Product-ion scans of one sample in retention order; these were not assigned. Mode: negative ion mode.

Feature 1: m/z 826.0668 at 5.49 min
peak_mz	intensity
141.0174	21
170.0436	12
223.0157	12
252.0495	12
305.0237	58
334.0472	88
335.0316	5
387.0228	44
416.0533	100
469.0357	28
498.0429	59
551.0290	5
580.0549	32
662.0524	7
744.0585	5

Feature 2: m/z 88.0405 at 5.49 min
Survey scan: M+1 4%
peak_mz	intensity
88.0392	100

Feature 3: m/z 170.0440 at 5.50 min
peak_mz	intensity
59.0153	13
88.0405	100

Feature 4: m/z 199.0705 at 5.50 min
peak_mz	intensity
88.0405	100

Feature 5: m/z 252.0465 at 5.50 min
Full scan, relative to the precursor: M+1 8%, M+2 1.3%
peak_mz	intensity
59.0153	13
88.0405	100

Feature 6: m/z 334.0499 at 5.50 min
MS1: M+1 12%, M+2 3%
peak_mz	intensity
59.0153	13
88.0405	100
141.0174	6
170.0436	16

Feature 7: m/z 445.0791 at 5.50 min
peak_mz	intensity
59.0174	3
88.0405	84
141.0157	11
170.0417	100
199.0688	65

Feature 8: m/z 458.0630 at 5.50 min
peak_mz	intensity
59.0153	4
72.9924	4
88.0418	33
130.0513	30
130.0881	4
141.0224	15
170.0417	100
199.0708	90
211.0029	6
212.0002	4
212.0534	77
212.0923	4
294.0033	4

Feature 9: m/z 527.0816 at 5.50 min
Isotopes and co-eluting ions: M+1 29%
peak_mz	intensity
88.0392	19
141.0191	17
170.0436	100
199.0688	37
252.0473	5
281.0709	4

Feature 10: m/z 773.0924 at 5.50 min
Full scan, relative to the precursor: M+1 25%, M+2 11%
peak_mz	intensity
88.0405	4
141.0157	11
170.0436	55
199.0688	9
223.0241	9
252.0473	30
281.0733	9
305.0237	20
334.0472	100
335.0341	4
363.0790	45
387.0200	7
416.0475	77
445.0746	69
446.0979	4
469.0266	5
498.0617	20
526.9813	4
527.0780	17
580.0616	4
609.0522	4
609.0626	4

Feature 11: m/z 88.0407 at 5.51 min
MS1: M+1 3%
peak_mz	intensity
44.9976	50
88.0404	100

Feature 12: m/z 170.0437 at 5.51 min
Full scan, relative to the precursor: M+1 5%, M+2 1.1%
peak_mz	intensity
59.0141	12
88.0404	100

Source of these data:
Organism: Homo sapiens
Acquired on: ABI Sciex 6600 TripleTOF
Sample: genotype: circLARP2 knockout; strain: PLC/PRF/5 (PLC) hepatocellular carcinoma cell line; material: Cultured cells; chromatography: HILIC; ACQUITY UPLC BEH Amide (100 x 2.1mm,1.7um)
Dataset: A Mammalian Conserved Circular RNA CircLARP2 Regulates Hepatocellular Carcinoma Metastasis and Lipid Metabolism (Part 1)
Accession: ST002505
